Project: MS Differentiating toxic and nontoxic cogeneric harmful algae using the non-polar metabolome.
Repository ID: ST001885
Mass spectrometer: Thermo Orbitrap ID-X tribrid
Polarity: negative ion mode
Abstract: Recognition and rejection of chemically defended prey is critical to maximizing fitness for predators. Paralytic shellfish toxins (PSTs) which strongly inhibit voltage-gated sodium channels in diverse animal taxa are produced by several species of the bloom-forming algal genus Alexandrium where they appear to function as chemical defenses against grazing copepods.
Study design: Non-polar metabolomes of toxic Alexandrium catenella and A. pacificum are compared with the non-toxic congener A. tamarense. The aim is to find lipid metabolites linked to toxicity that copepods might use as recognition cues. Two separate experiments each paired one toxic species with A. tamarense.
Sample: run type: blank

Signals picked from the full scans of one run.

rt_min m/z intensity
2.86 483.045 6.2e4
2.86 993.535 4.6e4
2.86 1139.539 4.4e4
2.87 761.488 8.0e4
2.87 1071.551 7.5e4
2.87 803.451 6.9e4
2.87 605.004 4.5e4
2.87 443.248 4.1e4
2.89 580.339 9.9e4
2.89 223.029 8.3e4
2.89 218.989 7.7e4
2.89 917.174 6.6e4
2.89 527.396 5.4e4
2.89 356.998 5.1e4
2.89 313.079 5.0e4
2.90 915.192 1.0e5
2.90 165.041 1.0e5
2.90 829.194 8.2e4
2.90 240.060 5.7e4
2.90 902.114 5.0e4
2.90 543.386 4.8e4
2.90 387.097 4.1e4
2.91 403.001 8.5e4
2.91 886.119 8.0e4
2.91 339.008 7.2e4
2.91 351.008 5.7e4
2.91 389.005 5.7e4
2.91 679.020 5.5e4
2.91 519.010 4.3e4
2.91 531.011 4.3e4
2.91 281.002 4.2e4
2.91 892.085 4.2e4
2.91 374.989 4.1e4
2.93 615.044 6.8e4
2.93 733.029 4.5e4
2.94 368.999 7.7e4
2.94 399.007 4.7e4
2.95 511.365 6.6e4
2.96 430.365 9.7e4
2.96 351.008 7.2e4
